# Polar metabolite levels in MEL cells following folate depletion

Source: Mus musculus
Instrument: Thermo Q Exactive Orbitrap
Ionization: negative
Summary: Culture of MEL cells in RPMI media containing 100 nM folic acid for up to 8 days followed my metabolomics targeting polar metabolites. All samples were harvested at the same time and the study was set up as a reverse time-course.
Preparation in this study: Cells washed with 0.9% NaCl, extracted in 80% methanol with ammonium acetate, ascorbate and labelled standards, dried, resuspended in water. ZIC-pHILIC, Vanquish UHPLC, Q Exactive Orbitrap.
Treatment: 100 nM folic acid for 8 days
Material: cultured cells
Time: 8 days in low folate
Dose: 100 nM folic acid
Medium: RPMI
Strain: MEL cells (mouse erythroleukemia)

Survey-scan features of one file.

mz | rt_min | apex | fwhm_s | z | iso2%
425.004 | 10.62 | 7.8e4 | 21 | - | -
398.059 | 10.62 | 7.4e4 | 18 | - | -
114.937 | 10.62 | 6.9e4 | 37 | - | -
168.955 | 10.62 | 6.9e4 | 12 | - | -
341.074 | 10.62 | 6.5e4 | 18 | - | -
269.249 | 10.62 | 6.1e4 | 44 | - | -
185.082 | 10.62 | 6.0e4 | 9 | - | -
294.084 | 10.62 | 5.5e4 | 23 | - | -
166.015 | 10.62 | 5.1e4 | 30 | - | -
214.834 | 10.62 | 4.5e4 | 12 | - | -
505.033 | 10.62 | 3.7e4 | 12 | - | -
164.981 | 10.62 | 3.6e4 | 14 | - | -
159.067 | 10.62 | 3.5e4 | 12 | - | -
502.982 | 10.62 | 3.2e4 | 12 | - | -
336.063 | 10.66 | 1.4e5 | 12 | - | -
380.049 | 10.66 | 1.1e5 | 28 | - | -
122.968 | 10.66 | 1.0e5 | 37 | - | -
198.955 | 10.66 | 9.7e4 | 51 | - | -
88.012 | 10.66 | 9.7e4 | 25 | - | -
200.021 | 10.66 | 9.5e4 | 35 | - | -
167.998 | 10.66 | 7.2e4 | 9 | - | -
191.092 | 10.66 | 5.2e4 | 12 | - | -
90.028 | 10.66 | 3.8e4 | 12 | - | -
147.078 | 10.66 | 3.8e4 | 16 | - | -
201.052 | 10.70 | 2.2e5 | 12 | - | -
219.063 | 10.70 | 2.0e5 | 16 | - | -
311.170 | 10.70 | 1.8e5 | 327 | - | -
426.058 | 10.70 | 1.7e5 | 28 | - | -
250.973 | 10.70 | 1.6e5 | 14 | - | -
310.979 | 10.70 | 1.1e5 | 9 | - | -
322.046 | 10.70 | 9.9e4 | 14 | - | -
335.027 | 10.70 | 9.8e4 | 21 | - | -
188.021 | 10.70 | 7.5e4 | 30 | - | -
111.020 | 10.70 | 6.5e4 | 21 | - | -
210.018 | 10.70 | 5.3e4 | 9 | - | -
103.004 | 10.74 | 3.8e5 | 14 | - | -
122.025 | 10.74 | 1.1e5 | 60 | - | -
326.189 | 10.74 | 3.3e4 | 12 | - | -
307.008 | 10.78 | 5.0e5 | 14 | - | -
123.902 | 10.78 | 4.8e5 | 23 | - | -
406.033 | 10.78 | 3.2e5 | 16 | - | -
424.043 | 10.78 | 2.4e5 | 14 | - | -
135.971 | 10.78 | 2.0e5 | 62 | - | -
334.881 | 10.78 | 1.7e5 | 14 | - | -
330.954 | 10.78 | 1.5e5 | 14 | - | -
366.976 | 10.78 | 1.4e5 | 12 | - | -
314.994 | 10.78 | 1.3e5 | 16 | - | -
401.018 | 10.78 | 1.3e5 | 14 | - | -
502.952 | 10.78 | 1.3e5 | 13 | 1 | 22
326.990 | 10.78 | 1.3e5 | 9 | - | -
296.983 | 10.78 | 1.2e5 | 9 | - | -
266.089 | 10.78 | 9.3e4 | 14 | - | -
451.051 | 10.78 | 9.2e4 | 12 | - | -
378.983 | 10.78 | 7.9e4 | 9 | - | -
261.027 | 10.78 | 7.6e4 | 21 | - | -
245.008 | 10.78 | 7.4e4 | 9 | - | -
91.022 | 10.78 | 6.8e4 | 30 | - | -
189.005 | 10.78 | 6.8e4 | 14 | - | -
406.045 | 10.78 | 5.2e4 | 23 | - | -
97.002 | 10.78 | 5.0e4 | 9 | - | -
294.030 | 10.78 | 3.8e4 | 9 | - | -
357.001 | 10.82 | 5.2e5 | 18 | - | -
216.929 | 10.82 | 4.4e5 | 14 | - | -
314.906 | 10.82 | 3.9e5 | 14 | - | -
292.924 | 10.82 | 3.8e5 | 12 | - | -
118.952 | 10.82 | 3.4e5 | 16 | - | -
133.008 | 10.82 | 3.2e5 | 16 | - | -
273.002 | 10.82 | 3.0e5 | 16 | - | -
254.914 | 10.82 | 3.0e5 | 16 | - | -
412.884 | 10.82 | 3.0e5 | 12 | - | -
246.074 | 10.82 | 2.0e5 | 12 | - | -
136.962 | 10.82 | 1.7e5 | 16 | - | -
180.952 | 10.82 | 1.1e5 | 16 | - | -
404.055 | 10.82 | 1.1e5 | 14 | - | -
198.918 | 10.82 | 1.1e5 | 9 | - | -
96.973 | 10.82 | 1.0e5 | 9 | - | -
261.039 | 10.82 | 1.0e5 | 9 | - | -
228.063 | 10.82 | 8.5e4 | 9 | - | -
512.824 | 10.82 | 8.0e4 | 8 | - | -
252.925 | 10.82 | 7.5e4 | 12 | - | -
270.987 | 10.82 | 7.4e4 | 14 | - | -
158.945 | 10.82 | 7.4e4 | 12 | - | -
336.888 | 10.82 | 7.2e4 | 12 | - | -
245.972 | 10.82 | 6.6e4 | 14 | - | -
185.010 | 10.82 | 5.9e4 | 18 | - | -
136.950 | 10.82 | 5.7e4 | 16 | - | -
424.056 | 10.82 | 5.6e4 | 12 | - | -
510.861 | 10.82 | 4.9e4 | 7 | - | -
370.980 | 10.82 | 4.8e4 | 12 | - | -
174.947 | 10.86 | 5.3e5 | 16 | - | -
221.061 | 10.86 | 5.0e5 | 12 | - | -
423.024 | 10.86 | 3.0e5 | 16 | 1 | -
386.018 | 10.86 | 3.0e5 | 16 | - | -
98.974 | 10.86 | 2.2e5 | 16 | - | -
132.963 | 10.86 | 2.1e5 | 16 | - | -
629.140 | 10.86 | 1.5e5 | 14 | - | -
177.005 | 10.86 | 9.6e4 | 18 | - | -
422.028 | 10.86 | 9.3e4 | 16 | - | -
366.069 | 10.86 | 7.3e4 | 9 | - | -
206.031 | 10.86 | 6.8e4 | 23 | - | -
196.951 | 10.86 | 5.7e4 | 9 | - | -
144.067 | 10.86 | 5.6e4 | 18 | - | -
476.960 | 10.86 | 5.3e4 | 9 | - | -
346.949 | 10.86 | 4.2e4 | 9 | - | -
475.032 | 10.86 | 3.5e4 | 9 | - | -
518.820 | 10.86 | 2.8e4 | 7 | - | -
332.032 | 10.89 | 3.8e5 | 12 | - | -
348.027 | 10.89 | 3.4e5 | 12 | - | -
350.042 | 10.89 | 2.5e5 | 12 | - | -
230.992 | 10.89 | 2.1e5 | 14 | - | -
125.901 | 10.89 | 1.7e5 | 12 | - | -
154.997 | 10.89 | 1.6e5 | 12 | - | -
371.540 | 10.89 | 1.5e5 | 14 | - | -
238.978 | 10.89 | 1.3e5 | 12 | - | -
744.089 | 10.89 | 1.1e5 | 14 | - | -
159.011 | 10.89 | 1.1e5 | 9 | - | -
348.039 | 10.89 | 1.0e5 | 9 | - | -
252.974 | 10.89 | 1.0e5 | 9 | - | -
119.017 | 10.89 | 8.8e4 | 12 | - | -
232.925 | 10.89 | 7.8e4 | 14 | - | -
294.985 | 10.89 | 6.3e4 | 18 | - | -
312.978 | 10.89 | 5.3e4 | 9 | - | -
417.093 | 10.89 | 4.4e4 | 9 | - | -
519.053 | 10.89 | 3.7e4 | 7 | - | -
422.040 | 10.89 | 3.7e4 | 9 | - | -
236.989 | 10.93 | 4.9e5 | 16 | - | -
308.993 | 10.93 | 2.7e5 | 9 | - | -
133.065 | 10.93 | 2.7e5 | 12 | - | -
152.928 | 10.93 | 2.6e5 | 30 | - | -
133.055 | 10.93 | 2.3e5 | 14 | - | -
316.955 | 10.93 | 2.0e5 | 11 | - | -
133.007 | 10.93 | 1.6e5 | 12 | - | -
277.034 | 10.93 | 1.6e5 | 14 | - | -
387.011 | 10.93 | 1.2e5 | 16 | - | -
386.970 | 10.93 | 1.2e5 | 9 | - | -
199.002 | 10.93 | 1.0e5 | 11 | - | -
299.016 | 10.93 | 8.3e4 | 9 | - | -
315.959 | 10.93 | 7.6e4 | 9 | - | -
321.064 | 10.97 | 3.2e5 | 9 | - | -
161.046 | 10.97 | 2.8e5 | 21 | - | -
445.055 | 10.97 | 1.9e5 | 14 | - | -
314.966 | 10.97 | 1.3e5 | 11 | - | -
235.992 | 10.97 | 1.3e5 | 18 | - | -
627.937 | 10.97 | 1.1e5 | 11 | - | -
395.066 | 10.97 | 1.0e5 | 16 | - | -
325.042 | 10.97 | 9.4e4 | 23 | - | -
430.117 | 10.97 | 8.7e4 | 9 | - | -
723.921 | 10.97 | 8.7e4 | 11 | - | -
611.149 | 10.97 | 6.1e4 | 28 | - | -
228.028 | 11.01 | 3.4e5 | 14 | - | -
603.968 | 11.01 | 3.3e5 | 14 | - | -
565.963 | 11.01 | 2.9e5 | 9 | - | -
641.916 | 11.01 | 1.7e5 | 18 | - | -
708.027 | 11.01 | 1.4e5 | 11 | - | -
312.465 | 11.01 | 1.4e5 | 14 | - | -
235.014 | 11.01 | 1.4e5 | 9 | - | -
201.039 | 11.01 | 1.2e5 | 16 | - | -
96.985 | 11.01 | 9.6e4 | 51 | - | -
168.082 | 11.01 | 8.3e4 | 35 | - | -
125.025 | 11.01 | 6.9e4 | 16 | - | -
143.072 | 11.01 | 6.4e4 | 224 | - | -
515.234 | 11.03 | 2.5e4 | 14 | - | -
625.939 | 11.05 | 4.7e5 | 14 | 1 | -
535.948 | 11.05 | 4.2e5 | 11 | - | -
525.465 | 11.05 | 3.4e5 | 11 | 2 | -
532.450 | 11.05 | 3.2e5 | 11 | - | -
158.926 | 11.05 | 2.8e5 | 16 | - | -
528.461 | 11.05 | 2.5e5 | 11 | 1 | -
545.970 | 11.05 | 2.4e5 | 16 | - | -
549.939 | 11.05 | 2.2e5 | 14 | - | -
587.982 | 11.05 | 1.8e5 | 11 | - | -
573.952 | 11.05 | 1.4e5 | 11 | - | -
252.993 | 11.05 | 1.3e5 | 14 | - | -
264.976 | 11.05 | 1.3e5 | 11 | - | -
781.465 | 11.05 | 1.2e5 | 11 | 2 | -
265.149 | 11.05 | 1.1e5 | 88 | - | -
311.470 | 11.05 | 1.1e5 | 14 | - | -
501.219 | 11.05 | 8.7e4 | 9 | - | -
565.920 | 11.05 | 8.1e4 | 16 | - | -
293.487 | 11.05 | 7.3e4 | 11 | - | -
505.620 | 11.05 | 6.2e4 | 10 | - | -
524.000 | 11.05 | 5.7e4 | 9 | - | -
297.154 | 11.05 | 5.5e4 | 95 | - | -
792.052 | 11.08 | 4.4e5 | 11 | - | -
561.949 | 11.08 | 4.2e5 | 16 | - | -
203.068 | 11.08 | 3.6e5 | 16 | - | -
383.028 | 11.08 | 3.3e5 | 16 | - | -
535.039 | 11.08 | 2.9e5 | 14 | 1 | -
770.478 | 11.08 | 2.6e5 | 11 | 2 | -
392.905 | 11.08 | 1.7e5 | 14 | - | -
126.500 | 11.08 | 1.3e5 | 14 | - | -
319.045 | 11.08 | 1.3e5 | 28 | - | -
547.004 | 11.08 | 1.3e5 | 14 | - | -
463.971 | 11.08 | 1.2e5 | 14 | - | -
171.140 | 11.08 | 1.1e5 | 109 | - | -
290.969 | 11.08 | 1.1e5 | 16 | - | -
274.142 | 11.08 | 1.0e5 | 14 | - | -
210.034 | 11.08 | 8.8e4 | 11 | - | -
171.103 | 11.08 | 8.8e4 | 56 | - | -
583.968 | 11.08 | 8.6e4 | 14 | - | -
355.981 | 11.08 | 8.2e4 | 11 | - | -
157.088 | 11.08 | 7.7e4 | 55 | - | -
417.023 | 11.08 | 7.2e4 | 21 | - | -
279.454 | 11.08 | 6.6e4 | 11 | - | -
74.994 | 11.08 | 6.5e4 | 16 | - | -
144.067 | 11.08 | 6.3e4 | 105 | - | -
218.039 | 11.08 | 6.1e4 | 9 | - | -
188.020 | 11.08 | 5.6e4 | 9 | - | -
140.036 | 11.08 | 4.4e4 | 9 | - | -
177.041 | 11.08 | 3.8e4 | 11 | - | -
267.016 | 11.08 | 3.8e4 | 11 | - | -
517.214 | 11.08 | 3.0e4 | 9 | - | -
135.024 | 11.12 | 1.4e5 | 7 | - | -
691.003 | 11.12 | 1.3e5 | 11 | - | -
513.975 | 11.12 | 1.1e5 | 15 | - | -
205.984 | 11.12 | 1.0e5 | 11 | - | -
281.980 | 11.12 | 8.8e4 | 9 | - | -
933.024 | 11.12 | 7.4e4 | 11 | - | -
506.289 | 11.12 | 6.9e4 | 5 | - | -
546.504 | 11.16 | 2.6e5 | 14 | 1 | -
307.032 | 11.16 | 2.3e5 | 21 | - | -
421.105 | 11.16 | 1.5e5 | 14 | - | -
284.066 | 11.16 | 9.8e4 | 14 | - | -
554.495 | 11.16 | 9.2e4 | 11 | - | -
565.096 | 11.16 | 8.3e4 | 9 | - | -
439.098 | 11.16 | 7.6e4 | 16 | - | -
473.171 | 11.16 | 6.1e4 | 9 | - | -
519.192 | 11.16 | 6.1e4 | 16 | - | -
505.611 | 11.16 | 5.5e4 | 7 | - | -
109.041 | 11.16 | 4.9e4 | 21 | - | -
127.052 | 11.16 | 4.1e4 | 32 | - | -
506.377 | 11.16 | 3.8e4 | 7 | - | -
512.980 | 11.16 | 3.0e4 | 14 | - | -
211.002 | 11.20 | 3.0e5 | 14 | - | -
323.030 | 11.20 | 1.5e5 | 16 | - | -
304.983 | 11.20 | 1.5e5 | 14 | - | -
233.031 | 11.20 | 1.1e5 | 14 | - | -
135.037 | 11.20 | 9.4e4 | 25 | - | -
134.978 | 11.20 | 9.2e4 | 12 | - | -
382.040 | 11.20 | 9.0e4 | 16 | - | -
419.025 | 11.20 | 8.2e4 | 12 | - | -
134.988 | 11.20 | 7.2e4 | 21 | - | -
533.207 | 11.20 | 7.1e4 | 18 | - | -
272.001 | 11.20 | 6.1e4 | 12 | - | -
424.056 | 11.20 | 5.9e4 | 16 | - | -
448.006 | 11.20 | 5.6e4 | 16 | - | -
182.997 | 11.20 | 5.5e4 | 9 | - | -
190.012 | 11.20 | 5.4e4 | 18 | - | -
270.987 | 11.20 | 5.3e4 | 14 | - | -
602.999 | 11.20 | 4.9e4 | 9 | - | -
244.962 | 11.20 | 4.6e4 | 14 | - | -
317.100 | 11.20 | 4.6e4 | 14 | - | -
349.042 | 11.20 | 4.6e4 | 9 | - | -
226.997 | 11.20 | 4.6e4 | 14 | - | -
289.116 | 11.24 | 4.8e5 | 12 | 1 | -
415.038 | 11.24 | 4.3e5 | 14 | 1 | -
310.990 | 11.24 | 4.2e5 | 21 | - | -
587.033 | 11.24 | 2.7e5 | 16 | 1 | -
349.024 | 11.24 | 2.6e5 | 16 | - | -
135.946 | 11.24 | 1.3e5 | 136 | - | -
172.002 | 11.24 | 1.2e5 | 25 | - | -
456.994 | 11.24 | 1.1e5 | 14 | - | -
424.043 | 11.24 | 1.1e5 | 14 | - | -
390.956 | 11.24 | 1.0e5 | 14 | - | -
346.949 | 11.24 | 9.6e4 | 18 | - | -
381.033 | 11.24 | 8.3e4 | 23 | - | -
115.077 | 11.24 | 8.2e4 | 194 | - | -
328.939 | 11.24 | 7.3e4 | 18 | - | -
348.027 | 11.24 | 6.5e4 | 12 | - | -
168.013 | 11.24 | 4.7e4 | 49 | - | -
185.082 | 11.24 | 4.5e4 | 18 | - | -
366.070 | 11.24 | 4.4e4 | 12 | - | -
151.052 | 11.24 | 3.9e4 | 9 | - | -
312.173 | 11.24 | 3.4e4 | 9 | - | -
154.999 | 11.24 | 3.1e4 | 16 | - | -
425.040 | 11.28 | 4.6e5 | 16 | - | -
390.038 | 11.28 | 3.5e5 | 21 | - | -
228.997 | 11.28 | 2.2e5 | 19 | - | -
135.035 | 11.28 | 1.7e5 | 25 | - | -
152.987 | 11.28 | 1.7e5 | 16 | - | -
406.033 | 11.28 | 1.6e5 | 18 | - | -
157.012 | 11.28 | 1.3e5 | 14 | - | -
310.009 | 11.28 | 1.1e5 | 12 | - | -
389.019 | 11.28 | 9.8e4 | 14 | - | -
135.083 | 11.28 | 7.4e4 | 28 | - | -
207.023 | 11.28 | 7.1e4 | 14 | - | -
620.024 | 11.28 | 6.4e4 | 14 | - | -
73.030 | 11.28 | 6.1e4 | 21 | - | -
145.062 | 11.28 | 5.9e4 | 39 | - | -
336.329 | 11.28 | 5.1e4 | 53 | - | -
536.070 | 11.28 | 4.9e4 | 9 | - | -
469.012 | 11.28 | 4.5e4 | 14 | - | -
387.971 | 11.28 | 4.5e4 | 30 | - | -
247.047 | 11.28 | 3.8e4 | 21 | - | -
117.056 | 11.28 | 2.6e4 | 14 | - | -
362.052 | 11.31 | 1.8e5 | 14 | - | -
309.993 | 11.31 | 9.5e4 | 23 | - | -
176.021 | 11.31 | 7.2e4 | 12 | - | -
135.072 | 11.31 | 6.5e4 | 21 | - | -
145.051 | 11.31 | 6.2e4 | 93 | - | -
211.035 | 11.31 | 4.3e4 | 9 | - | -
159.067 | 11.31 | 4.0e4 | 37 | - | -
388.967 | 11.35 | 1.7e5 | 33 | - | -
303.084 | 11.35 | 1.3e5 | 14 | - | -
239.004 | 11.35 | 8.7e4 | 35 | - | -
318.061 | 11.35 | 7.7e4 | 12 | - | -
134.978 | 11.35 | 6.1e4 | 16 | - | -
351.039 | 11.35 | 5.4e4 | 16 | - | -
94.984 | 11.35 | 5.1e4 | 9 | - | -
188.021 | 11.35 | 5.0e4 | 28 | - | -
135.019 | 11.35 | 4.9e4 | 12 | - | -
332.064 | 11.35 | 4.6e4 | 16 | - | -
157.051 | 11.35 | 4.1e4 | 51 | - | -
218.031 | 11.35 | 4.1e4 | 28 | - | -
135.040 | 11.35 | 3.8e4 | 12 | - | -
409.046 | 11.35 | 3.1e4 | 12 | - | -
182.059 | 11.35 | 3.1e4 | 12 | - | -
612.152 | 11.35 | 2.8e4 | 9 | - | -
357.001 | 11.39 | 2.0e5 | 12 | - | -
467.046 | 11.39 | 1.9e5 | 14 | - | -
380.017 | 11.39 | 1.2e5 | 14 | - | -
125.900 | 11.39 | 1.1e5 | 16 | - | -
152.036 | 11.39 | 5.6e4 | 93 | - | -
281.005 | 11.39 | 5.3e4 | 9 | - | -
378.983 | 11.39 | 4.8e4 | 12 | - | -
263.042 | 11.39 | 4.8e4 | 14 | - | -
93.035 | 11.39 | 4.4e4 | 30 | - | -
173.083 | 11.39 | 3.8e4 | 40 | - | -
347.004 | 11.43 | 3.2e5 | 12 | - | -
377.014 | 11.43 | 2.6e5 | 19 | - | -
175.036 | 11.43 | 2.4e5 | 14 | - | -
328.993 | 11.43 | 1.7e5 | 9 | - | -
199.002 | 11.43 | 1.6e5 | 14 | - | -
400.995 | 11.43 | 1.6e5 | 14 | - | -
445.017 | 11.43 | 1.5e5 | 12 | - | -
340.970 | 11.43 | 1.3e5 | 9 | - | -
359.004 | 11.43 | 1.1e5 | 16 | - | -
447.064 | 11.43 | 1.0e5 | 12 | - | -
435.057 | 11.43 | 9.7e4 | 14 | - | -
428.086 | 11.43 | 9.4e4 | 14 | - | -
160.963 | 11.43 | 8.5e4 | 12 | - | -
519.054 | 11.43 | 7.8e4 | 9 | - | -
304.062 | 11.43 | 6.0e4 | 9 | - | -
365.014 | 11.43 | 5.6e4 | 14 | - | -
523.059 | 11.43 | 5.2e4 | 12 | - | -
136.964 | 11.43 | 5.0e4 | 19 | - | -
589.111 | 11.43 | 4.3e4 | 12 | - | -
130.999 | 11.43 | 4.3e4 | 30 | - | -
399.999 | 11.43 | 4.1e4 | 12 | - | -
451.071 | 11.43 | 3.9e4 | 12 | - | -
131.072 | 11.43 | 3.5e4 | 26 | - | -
288.997 | 11.43 | 3.4e4 | 12 | - | -
211.098 | 11.43 | 3.2e4 | 14 | - | -
216.929 | 11.43 | 3.1e4 | 28 | - | -
194.997 | 11.43 | 3.0e4 | 12 | - | -
287.964 | 11.43 | 2.6e4 | 9 | - | -
361.019 | 11.47 | 4.3e5 | 14 | 1 | -
331.009 | 11.47 | 3.2e5 | 14 | 1 | -
535.086 | 11.47 | 2.7e5 | 14 | 2 | -
232.953 | 11.47 | 2.0e5 | 12 | - | -
262.964 | 11.47 | 1.4e5 | 19 | - | -
370.980 | 11.47 | 1.2e5 | 12 | - | -
186.047 | 11.47 | 1.2e5 | 14 | - | -
288.960 | 11.47 | 1.1e5 | 16 | - | -
226.943 | 11.47 | 1.0e5 | 16 | - | -
254.992 | 11.47 | 6.1e4 | 12 | - | -
369.005 | 11.47 | 4.9e4 | 14 | - | -
212.003 | 11.47 | 3.3e4 | 12 | - | -
248.974 | 11.47 | 2.8e4 | 26 | - | -
332.022 | 11.51 | 2.2e5 | 16 | - | -
206.968 | 11.51 | 1.4e5 | 14 | - | -
349.056 | 11.51 | 1.4e5 | 23 | - | -
170.997 | 11.51 | 8.4e4 | 74 | - | -
366.939 | 11.51 | 6.5e4 | 14 | - | -
136.964 | 11.51 | 5.8e4 | 9 | - | -
322.046 | 11.51 | 5.2e4 | 16 | - | -
156.067 | 11.51 | 4.4e4 | 187 | - | -
347.027 | 11.51 | 3.5e4 | 12 | - | -
304.946 | 11.51 | 3.2e4 | 12 | - | -
341.074 | 11.51 | 3.0e4 | 12 | - | -
154.999 | 11.51 | 2.9e4 | 26 | - | -
154.088 | 11.51 | 2.7e4 | 12 | - | -
185.112 | 11.51 | 2.4e4 | 14 | - | -
423.994 | 11.51 | 2.4e4 | 12 | - | -
275.089 | 11.55 | 9.0e4 | 14 | - | -
206.031 | 11.55 | 6.2e4 | 30 | - | -
356.389 | 11.55 | 5.8e4 | 16 | - | -
126.020 | 11.55 | 3.9e4 | 33 | - | -
241.013 | 11.55 | 3.8e4 | 9 | - | -
214.834 | 11.55 | 3.7e4 | 14 | - | -
273.002 | 11.55 | 3.0e4 | 16 | - | -
466.945 | 11.55 | 2.9e4 | 9 | - | -
189.041 | 11.55 | 2.8e4 | 16 | - | -
86.025 | 11.55 | 2.6e4 | 19 | - | -
206.040 | 11.55 | 2.5e4 | 9 | - | -
175.016 | 11.59 | 7.7e4 | 30 | - | -
250.948 | 11.59 | 4.4e4 | 37 | - | -
144.031 | 11.59 | 4.0e4 | 35 | - | -
288.132 | 11.59 | 3.8e4 | 9 | - | -
260.126 | 11.59 | 3.5e4 | 9 | - | -
